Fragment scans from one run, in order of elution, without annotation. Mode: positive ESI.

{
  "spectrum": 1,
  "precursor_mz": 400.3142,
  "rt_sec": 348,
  "ms2": [[95.084,74],[134.997,77],[221.088,68],[236.961,71],[253.850,71],[281.246,82],[281.284,74],[282.267,72],[294.189,100],[296.296,57],[313.725,52],[315.013,66],[326.303,65],[332.682,55],[343.126,58],[343.174,62],[357.158,54],[398.810,65]]
}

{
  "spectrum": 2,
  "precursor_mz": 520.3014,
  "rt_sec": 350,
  "ms2": [[104.103,52],[124.995,100],[151.074,47],[162.037,54],[184.070,77],[227.201,51],[227.212,73],[228.205,63],[283.009,58],[423.459,51],[447.255,54],[451.330,51],[459.007,55],[463.687,59],[502.309,47],[505.960,53],[518.287,65],[518.362,53]]
}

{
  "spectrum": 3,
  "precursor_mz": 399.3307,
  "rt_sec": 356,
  "ms2": [[109.100,6],[121.100,5],[163.036,6],[172.985,5],[197.055,5],[286.997,6],[296.296,100],[297.298,21],[299.298,5],[317.175,5],[340.176,5],[345.246,5],[375.139,6],[375.166,6],[380.171,6],[381.102,6],[389.195,6],[397.270,5]]
}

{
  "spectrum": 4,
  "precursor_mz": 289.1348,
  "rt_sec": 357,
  "ms2": [[143.012,56],[156.980,80],[177.027,59],[179.071,100],[188.022,61],[193.119,85],[202.161,59],[205.120,63],[233.086,63],[248.077,64],[269.266,54],[273.219,68],[274.141,64]]
}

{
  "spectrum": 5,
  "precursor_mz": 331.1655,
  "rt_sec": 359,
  "ms2": [[105.981,56],[125.092,65],[160.029,40],[187.145,51],[253.213,56],[253.308,22],[254.218,46],[255.235,68],[272.115,63],[273.012,21],[288.294,53],[289.162,100],[314.194,60],[316.233,62],[329.178,100]]
}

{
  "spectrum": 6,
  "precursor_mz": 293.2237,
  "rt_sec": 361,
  "ms2": [[125.088,25],[151.040,20],[160.131,100],[161.058,26],[161.140,24],[165.109,22],[175.001,31],[199.814,27],[213.161,26],[220.139,25],[231.055,26],[241.164,25],[241.192,25],[273.215,25],[277.181,20],[277.213,35],[291.136,25],[291.196,60]]
}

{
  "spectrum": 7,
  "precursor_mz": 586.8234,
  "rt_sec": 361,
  "ms2": [[97.099,68],[141.095,66],[176.905,53],[194.116,55],[221.141,50],[227.133,53],[253.058,50],[279.162,51],[417.265,51],[432.281,50],[486.692,52],[516.801,57],[532.207,52],[550.314,77],[553.639,54],[571.340,100],[571.404,53],[585.260,84]]
}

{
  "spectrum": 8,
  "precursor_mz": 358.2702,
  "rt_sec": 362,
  "ms2": [[128.982,41],[166.971,45],[183.167,38],[214.255,43],[223.143,41],[243.137,42],[245.112,45],[265.251,44],[267.092,49],[279.149,51],[279.232,48],[298.173,47],[298.279,100],[310.077,47],[315.186,69],[321.318,54],[336.180,41],[340.276,40]]
}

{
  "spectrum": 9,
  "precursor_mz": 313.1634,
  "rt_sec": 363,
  "ms2": [[91.050,31],[103.027,29],[117.067,33],[139.109,30],[149.058,35],[159.011,100],[185.027,39],[193.077,34],[209.116,29],[223.039,39],[244.197,36],[252.109,32],[253.178,31],[267.079,48],[268.268,45],[277.224,28],[295.225,30],[311.180,54]]
}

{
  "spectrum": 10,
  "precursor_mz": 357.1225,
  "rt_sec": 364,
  "ms2": [[149.128,70],[157.107,59],[161.012,67],[207.762,59],[237.221,88],[240.093,61],[241.789,59],[292.809,77],[295.211,64],[312.292,68],[314.184,64],[338.345,65],[339.358,88],[347.390,59],[348.196,65],[355.161,70],[355.203,100],[355.254,58]]
}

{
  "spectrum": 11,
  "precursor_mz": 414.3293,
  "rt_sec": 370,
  "ms2": [[119.082,44],[207.109,65],[207.160,44],[230.112,46],[251.193,49],[257.765,39],[275.946,49],[295.269,51],[357.143,46],[371.165,100],[372.176,38],[377.219,50],[387.246,52],[397.218,49],[397.326,39],[411.335,49],[412.223,58],[412.251,62]]
}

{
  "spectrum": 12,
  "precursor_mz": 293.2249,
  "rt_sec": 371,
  "ms2": [[90.917,13],[135.113,23],[140.104,21],[142.078,19],[147.118,19],[149.029,16],[160.132,100],[161.134,16],[229.252,13],[247.204,15],[268.127,13],[273.218,21],[273.242,21],[275.107,18],[281.111,12]]
}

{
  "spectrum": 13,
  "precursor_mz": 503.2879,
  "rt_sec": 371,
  "ms2": [[168.195,71],[169.102,78],[308.124,78],[311.189,78],[327.184,84],[354.219,71],[360.234,73],[369.150,71],[375.092,73],[379.713,75],[387.129,75],[393.364,71],[414.047,76],[465.021,79],[477.202,73],[497.299,100],[500.289,79],[501.344,81]]
}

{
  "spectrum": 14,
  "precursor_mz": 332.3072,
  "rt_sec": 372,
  "ms2": [[119.082,53],[136.107,44],[185.030,42],[209.055,39],[211.103,58],[271.150,66],[279.169,73],[283.173,61],[287.156,49],[289.206,57],[291.118,57],[291.186,47],[312.246,40],[313.184,46],[317.175,43],[330.175,51],[330.327,100],[330.685,40]]
}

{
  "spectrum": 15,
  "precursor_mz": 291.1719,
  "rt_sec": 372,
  "ms2": [[109.102,27],[123.962,28],[127.092,22],[129.065,28],[160.135,100],[161.055,19],[161.996,26],[183.134,31],[189.132,12],[191.141,21],[195.034,19],[201.070,25],[229.195,21],[233.156,15],[245.227,20],[253.042,25],[289.213,22],[289.291,29]]
}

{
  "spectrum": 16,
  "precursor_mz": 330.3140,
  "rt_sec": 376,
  "ms2": [[119.084,56],[137.137,23],[196.120,23],[208.003,44],[212.238,38],[213.237,40],[218.962,25],[235.957,38],[238.080,54],[252.036,34],[271.091,39],[293.251,23],[294.319,35],[295.177,63],[303.166,53],[312.331,100],[313.323,30],[328.247,34]]
}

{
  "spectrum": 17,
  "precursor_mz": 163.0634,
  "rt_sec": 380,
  "ms2": [[76.940,68],[97.875,34],[105.000,62],[105.031,97],[106.030,59],[115.965,62],[121.148,45],[145.073,71],[145.988,34],[146.082,52],[147.889,60],[161.108,100]]
}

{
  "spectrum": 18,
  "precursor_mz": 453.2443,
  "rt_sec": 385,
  "ms2": [[102.064,22],[199.133,23],[227.197,100],[228.203,19],[265.163,21],[283.210,21],[302.114,24],[351.188,23],[351.699,21],[353.268,19],[362.215,21],[371.163,22],[435.780,27],[442.773,26],[450.271,22],[450.770,26],[451.262,71],[451.319,46]]
}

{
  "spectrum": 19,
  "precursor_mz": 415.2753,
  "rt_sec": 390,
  "ms2": [[151.074,25],[171.098,23],[175.020,35],[265.212,22],[269.962,29],[276.869,32],[289.224,30],[296.923,22],[297.278,100],[298.214,25],[329.189,37],[337.170,22],[351.151,24],[369.169,33],[372.185,31],[397.293,27],[412.348,23],[413.250,82]]
}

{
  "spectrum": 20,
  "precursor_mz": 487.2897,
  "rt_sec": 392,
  "ms2": [[173.098,50],[179.106,55],[217.143,55],[240.973,53],[274.978,51],[287.193,51],[300.155,55],[315.182,57],[328.258,64],[383.162,50],[397.142,61],[405.900,62],[407.327,60],[433.734,49],[484.275,63],[485.292,100],[485.345,78],[485.790,63]]
}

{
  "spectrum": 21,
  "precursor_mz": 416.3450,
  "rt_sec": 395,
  "ms2": [[131.069,45],[135.002,36],[151.148,30],[184.075,40],[214.981,39],[233.062,36],[245.139,40],[246.222,32],[257.158,33],[283.262,100],[284.264,82],[297.276,73],[372.203,32],[374.919,32],[376.180,32],[387.206,37],[391.365,35],[407.211,34]]
}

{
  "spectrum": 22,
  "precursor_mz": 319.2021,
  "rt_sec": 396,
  "ms2": [[98.894,100],[137.023,66],[147.961,68],[188.131,79],[201.163,17],[208.845,72],[227.049,70],[247.188,68],[249.150,64],[251.976,70],[275.747,9],[276.909,66],[296.193,75],[298.045,47],[315.073,72],[317.210,77]]
}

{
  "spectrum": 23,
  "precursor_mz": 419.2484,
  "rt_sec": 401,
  "ms2": [[144.078,27],[163.077,26],[171.134,26],[215.992,24],[264.056,28],[281.054,26],[284.265,24],[312.290,24],[355.178,26],[371.156,30],[373.314,24],[380.745,29],[391.003,25],[410.483,24],[413.282,26],[416.373,41],[416.448,24],[417.374,100]]
}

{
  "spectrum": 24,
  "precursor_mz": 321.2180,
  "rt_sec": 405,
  "ms2": [[81.081,85],[100.989,20],[200.061,100],[226.953,53],[261.179,67],[262.177,78],[287.163,51],[319.221,89]]
}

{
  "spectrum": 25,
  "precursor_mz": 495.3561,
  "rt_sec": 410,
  "ms2": [[109.098,39],[171.139,42],[177.112,73],[221.138,90],[229.204,50],[257.247,100],[272.210,43],[301.272,42],[320.209,56],[327.196,68],[328.213,73],[341.278,55],[408.361,46],[442.901,42],[477.367,44],[479.243,41],[481.306,42],[493.342,46]]
}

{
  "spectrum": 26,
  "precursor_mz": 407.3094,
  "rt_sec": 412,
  "ms2": [[113.132,43],[133.086,37],[135.140,29],[145.025,43],[177.109,54],[213.224,27],[229.072,31],[239.146,100],[257.245,26],[301.273,30],[306.223,38],[319.285,33],[321.242,26],[334.252,28],[346.223,30],[363.305,28],[404.765,31],[405.261,41]]
}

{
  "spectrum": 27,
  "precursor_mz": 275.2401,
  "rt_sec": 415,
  "ms2": [[107.049,74],[107.064,20],[145.066,45],[231.157,100],[273.083,28]]
}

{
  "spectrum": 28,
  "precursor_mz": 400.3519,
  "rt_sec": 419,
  "ms2": [[90.088,18],[95.045,21],[254.977,24],[259.045,15],[274.157,24],[278.833,16],[281.231,17],[297.112,18],[307.168,18],[311.294,100],[312.296,29],[349.165,16],[353.167,23],[353.687,19],[355.362,16],[384.373,24],[397.924,17],[398.231,16]]
}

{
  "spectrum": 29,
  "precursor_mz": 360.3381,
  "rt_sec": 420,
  "ms2": [[82.954,55],[91.052,100],[119.085,67],[134.997,72],[171.916,61],[189.905,57],[211.144,62],[248.008,86],[248.093,65],[268.304,84],[287.132,59],[301.077,74],[301.205,67],[313.144,74],[315.188,55],[320.034,57],[321.253,62],[341.227,59]]
}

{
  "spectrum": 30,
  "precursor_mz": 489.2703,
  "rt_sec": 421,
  "ms2": [[95.083,9],[123.048,8],[137.068,8],[150.143,9],[221.102,8],[245.080,9],[255.233,20],[263.125,8],[287.233,9],[313.704,9],[343.277,9],[408.411,10],[461.141,10],[478.833,11],[479.252,11],[485.735,11],[487.285,21],[487.359,100]]
}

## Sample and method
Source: Homo sapiens
Acquired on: maXis
Material: skin swab
Method: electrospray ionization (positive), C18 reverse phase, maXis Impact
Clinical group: healthy
Extract: ethanol-water (1:1)
Title: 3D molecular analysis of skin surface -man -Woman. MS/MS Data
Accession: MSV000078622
